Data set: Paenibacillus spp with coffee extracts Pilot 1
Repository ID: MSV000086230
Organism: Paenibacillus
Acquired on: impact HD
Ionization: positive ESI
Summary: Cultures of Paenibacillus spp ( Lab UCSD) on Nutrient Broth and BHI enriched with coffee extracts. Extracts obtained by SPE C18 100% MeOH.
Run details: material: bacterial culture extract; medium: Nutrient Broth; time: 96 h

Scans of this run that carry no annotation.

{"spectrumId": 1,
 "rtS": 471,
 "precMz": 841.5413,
 "mz_values": [783.5400,783.8749,784.2086,784.5430,784.8772,785.2092,817.8967],
 "intensity_values": [75,100,62,38,15,6,6]}

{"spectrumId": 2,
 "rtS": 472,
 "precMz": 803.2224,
 "mz_values": [779.7725,780.0291,783.5405,783.8750,784.2089,784.5430,784.8773,801.5381,803.2212],
 "intensity_values": [3,3,41,45,26,13,4,2,100]}

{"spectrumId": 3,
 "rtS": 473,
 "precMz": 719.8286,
 "mz_values": [104.9560,157.0921,186.9723,228.9631,240.9479,254.9632,336.9698,397.2696,621.4213,677.4412,685.4415,699.7219,699.9824,700.2156,703.7311,716.2746,716.4797,717.4832,717.7376,717.9792,718.2318,719.8262],
 "intensity_values": [2,3,3,2,2,5,2,3,2,2,4,4,3,3,2,2,3,13,15,15,9,100]}

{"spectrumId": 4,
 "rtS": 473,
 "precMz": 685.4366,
 "mz_values": [104.9553,184.8630,186.9701,254.9676,519.2577,520.2622,608.4206,682.4824,683.4240,685.4366],
 "intensity_values": [1,1,2,1,3,1,1,1,1,100]}

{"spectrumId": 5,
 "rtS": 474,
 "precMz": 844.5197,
 "mz_values": [783.5383,783.8734,784.2088,784.5428,784.8741,785.2145,802.8900,803.2215,805.2938,805.5430,817.8985,818.2371,841.5665,841.8140,842.0616,842.3198,842.5693],
 "intensity_values": [83,100,67,39,18,8,5,6,5,6,4,4,8,11,10,9,6]}

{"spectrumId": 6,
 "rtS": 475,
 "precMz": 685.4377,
 "mz_values": [104.9556,186.9733,228.9647,519.2620,520.2621,647.3578,685.4372],
 "intensity_values": [1,1,1,3,1,1,100]}

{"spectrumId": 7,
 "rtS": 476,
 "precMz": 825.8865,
 "mz_values": [779.5204,779.7755,780.0275,780.2773,780.5300,783.5413,783.8751,784.2071,784.5447,802.2138,802.5533,802.8887,803.2225,803.5551,803.8923,804.2250,805.5474,822.2343,822.5684,822.9048,823.2393,823.5696],
 "intensity_values": [8,17,16,17,10,37,35,26,14,16,23,91,100,68,42,11,14,50,54,40,21,14]}

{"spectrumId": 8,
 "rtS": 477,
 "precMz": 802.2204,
 "mz_values": [758.0173,779.5245,779.7742,780.0304,780.2831,780.5309,783.5417,783.8740,784.2112,784.5426,784.8821,798.2170,798.5520,798.8857,799.2211,799.5576,802.2177],
 "intensity_values": [4,6,7,6,5,5,81,100,72,34,11,7,15,22,9,5,42]}

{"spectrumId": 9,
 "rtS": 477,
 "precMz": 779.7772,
 "mz_values": [117.0572,157.0745,186.0992,313.1867,380.2356,409.2567,438.2820,438.7823,447.2864,467.3039,496.3258,525.3484,525.8521,554.3733,719.4976,719.8275,737.4999,742.9989,743.2528,777.5266,778.2038,779.7766],
 "intensity_values": [10,8,11,8,10,12,12,9,13,14,13,11,9,11,8,16,8,9,10,10,16,100]}

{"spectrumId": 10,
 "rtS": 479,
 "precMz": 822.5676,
 "mz_values": [779.5198,779.7756,780.0252,780.2761,780.5242,783.5397,783.8781,784.2076,802.2167,802.5507,802.8887,803.2229,803.5587,803.8911,804.2242,805.2887,805.5458,805.7946,818.9053,819.8036,820.3011,822.5687],
 "intensity_values": [20,21,32,17,11,18,21,12,14,24,100,90,54,32,13,11,13,12,15,13,12,84]}

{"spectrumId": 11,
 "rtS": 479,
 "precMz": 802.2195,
 "mz_values": [758.0165,758.2545,779.7748,780.0275,780.2824,783.5401,783.8748,784.2087,784.5466,784.8789,798.2205,798.5502,798.8870,799.2177,799.5447,802.2142],
 "intensity_values": [4,5,8,8,5,74,100,57,27,9,4,14,14,7,4,50]}

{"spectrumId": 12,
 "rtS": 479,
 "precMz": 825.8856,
 "mz_values": [779.5229,779.7769,780.0274,780.2760,780.5272,783.5379,783.8719,784.2076,784.5406,802.2158,802.5477,802.8890,803.2230,803.5571,803.8919,804.2238,805.7967,822.2332,822.5693,822.9044,823.2368,823.5703],
 "intensity_values": [8,13,12,10,9,23,26,16,8,15,20,83,100,60,30,12,8,51,70,48,28,11]}

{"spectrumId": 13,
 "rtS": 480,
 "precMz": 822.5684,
 "mz_values": [685.4413,779.5258,779.7773,780.0256,780.2761,783.5350,783.8734,784.2083,802.2133,802.5533,802.8867,803.2223,803.5540,803.8912,804.2244,805.2924,805.5453,818.8973,819.8068,820.0524,820.3126,822.5663],
 "intensity_values": [10,14,27,26,21,13,17,11,16,15,100,97,61,28,10,13,13,16,12,14,14,97]}

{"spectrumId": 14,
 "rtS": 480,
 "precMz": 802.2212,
 "mz_values": [525.3489,757.7635,779.5240,779.7797,780.0283,780.2693,780.5276,783.5383,783.7860,783.8759,784.2069,784.5447,784.8765,798.5469,798.8840,799.2172,802.2166],
 "intensity_values": [4,4,4,7,6,5,6,76,4,100,59,32,11,12,13,9,50]}

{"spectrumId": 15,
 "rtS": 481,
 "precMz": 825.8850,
 "mz_values": [779.5228,779.7735,780.0269,780.2769,783.5402,783.8762,784.2086,802.2147,802.5513,802.8858,803.2205,803.5573,803.8896,804.2285,805.2930,805.5408,821.8998,822.2355,822.5697,822.9039,823.2397,823.5685],
 "intensity_values": [13,15,13,11,28,24,15,14,19,90,100,70,38,15,11,9,10,65,96,70,35,20]}

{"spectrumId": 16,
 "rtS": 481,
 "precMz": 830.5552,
 "mz_values": [685.4346,783.5397,783.8738,784.2087,784.5403,784.8780,790.7817,802.5479,802.8867,803.2222,803.5583,803.8912,804.2281,816.0467,816.2972,816.5518,827.0496,827.2271,827.3041,827.5586,827.8045,830.5603],
 "intensity_values": [13,92,100,69,34,13,15,16,92,82,68,44,35,13,13,15,12,16,17,29,13,14]}

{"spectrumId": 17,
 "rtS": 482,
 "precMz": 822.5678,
 "mz_values": [779.5221,779.7720,780.0246,780.2747,783.5370,783.8746,802.2141,802.5495,802.8873,803.2212,803.5557,803.8912,804.2256,805.2880,805.5422,805.7955,818.8985,819.5515,819.8013,820.0552,820.3047,822.5685],
 "intensity_values": [12,18,18,12,14,12,15,16,80,84,51,22,9,15,11,10,11,12,13,14,8,100]}

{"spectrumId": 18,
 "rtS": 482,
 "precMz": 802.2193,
 "mz_values": [117.0583,496.3236,779.7732,780.0211,780.2728,783.5381,783.8737,784.2092,784.5413,784.8831,798.5451,798.8857,799.2140,802.2142],
 "intensity_values": [4,4,5,8,4,67,100,62,27,11,17,10,5,54]}

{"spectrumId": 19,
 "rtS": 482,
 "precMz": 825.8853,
 "mz_values": [779.5230,779.7739,780.0234,780.2770,783.5374,783.8757,784.2109,802.2134,802.5513,802.8864,803.2209,803.5549,803.8887,804.2236,805.2927,805.5441,821.8981,822.2330,822.5668,822.9033,823.2379,823.5709],
 "intensity_values": [8,12,11,8,22,18,14,14,18,84,100,64,33,13,10,10,10,66,92,72,43,17]}

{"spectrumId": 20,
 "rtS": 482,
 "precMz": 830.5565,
 "mz_values": [685.4390,783.5394,783.8720,784.2088,784.5434,784.8802,791.0253,802.2158,802.5508,802.8868,803.2188,803.5563,803.8911,804.2253,804.5613,816.2982,816.5557,827.2293,827.3079,827.5540,827.8055,830.5572],
 "intensity_values": [15,63,100,64,29,16,13,14,18,83,74,75,67,34,13,18,15,17,19,29,15,22]}

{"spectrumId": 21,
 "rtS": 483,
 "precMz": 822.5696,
 "mz_values": [779.5228,779.7769,780.0276,780.2769,780.5288,783.5394,783.8763,802.5502,802.8900,803.2218,803.5564,803.8932,804.2265,805.2971,805.5416,818.5686,818.8984,819.5562,819.8076,820.0541,820.3024,822.5715],
 "intensity_values": [8,15,16,13,7,10,9,14,61,82,43,21,12,12,10,9,8,7,12,10,10,100]}

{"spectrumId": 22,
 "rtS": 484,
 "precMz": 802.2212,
 "mz_values": [117.0570,409.2598,467.3043,496.3262,525.3522,554.3737,758.0092,779.5283,779.7753,780.0285,780.2778,783.2850,783.5408,783.8743,784.2106,784.5428,784.8798,795.5474,798.5484,798.8777,799.2196,802.2168],
 "intensity_values": [6,5,7,6,6,5,7,5,10,9,9,5,72,100,67,26,12,4,16,10,7,68]}

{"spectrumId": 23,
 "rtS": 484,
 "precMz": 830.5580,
 "mz_values": [685.4398,783.5411,783.8763,784.2112,784.5428,784.8749,802.2133,802.5479,802.8874,803.2233,803.5602,803.8923,804.2266,804.5684,816.3030,816.5507,826.8992,827.2350,827.3098,827.5584,827.8003,830.5594],
 "intensity_values": [13,62,75,54,27,15,17,15,77,100,61,50,39,12,12,12,10,16,12,22,15,12]}

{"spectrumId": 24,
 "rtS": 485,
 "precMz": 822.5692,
 "mz_values": [779.5330,779.7767,780.0253,780.2808,783.5423,802.2162,802.5534,802.8872,803.2234,803.5570,803.8931,804.2230,805.2938,805.5442,805.7935,818.5657,818.8972,819.5535,819.8047,820.0551,820.3069,822.5723],
 "intensity_values": [7,14,14,10,9,7,12,73,80,44,22,10,13,7,8,6,9,8,10,13,8,100]}

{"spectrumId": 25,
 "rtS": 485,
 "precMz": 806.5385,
 "mz_values": [783.5403,783.8752,784.2104,784.5451,802.8884,803.2231,803.5580,803.8920,804.2263,804.5602],
 "intensity_values": [17,19,13,7,65,100,74,37,16,6]}

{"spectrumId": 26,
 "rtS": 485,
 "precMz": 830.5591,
 "mz_values": [685.4349,783.5403,783.8757,784.2134,784.5408,794.2969,802.2184,802.5527,802.8887,803.2231,803.5574,803.8895,804.2266,804.5578,816.5536,826.8961,827.2300,827.3073,827.5648,827.8050,827.9031,830.5600],
 "intensity_values": [15,62,64,42,19,10,13,19,89,100,78,55,34,18,11,10,12,10,22,10,8,12]}

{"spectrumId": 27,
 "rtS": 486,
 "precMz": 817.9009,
 "mz_values": [158.1275,768.7762,769.0216,769.5260,779.5272,779.7800,780.0271,780.2795,783.5359,784.5433,792.8705,793.2106,793.5472,793.8724,794.5358,805.0425,805.2908,805.5460,805.7958,816.0506,816.3010,817.8992],
 "intensity_values": [6,6,7,6,14,18,21,13,5,6,9,11,7,6,9,6,10,12,6,32,47,100]}

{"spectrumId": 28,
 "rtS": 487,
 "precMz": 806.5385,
 "mz_values": [783.5406,783.8763,784.2086,784.5436,802.8892,803.2233,803.5580,803.8926,804.2271,804.5608],
 "intensity_values": [13,16,11,6,65,100,75,38,15,6]}

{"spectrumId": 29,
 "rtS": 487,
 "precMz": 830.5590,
 "mz_values": [685.4366,783.5410,783.8762,784.2084,784.5438,784.8817,790.7800,794.2868,802.2194,802.5487,802.8881,803.2224,803.5593,803.8890,804.2278,804.5578,816.5500,816.8036,827.2263,827.3049,827.5623,830.5583],
 "intensity_values": [13,48,50,34,16,9,9,8,11,12,88,100,63,45,41,20,10,9,13,11,18,18]}

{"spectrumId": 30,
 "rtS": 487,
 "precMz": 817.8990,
 "mz_values": [158.1252,768.7737,769.2682,779.5306,779.7737,780.0317,780.2745,780.5330,780.7779,783.7853,783.8701,792.8740,793.2026,793.5417,794.2872,794.5447,794.7855,802.8920,805.2957,816.0542,816.3012,817.8986],
 "intensity_values": [6,6,7,10,20,12,8,8,7,6,6,9,10,13,6,8,7,8,10,30,45,100]}
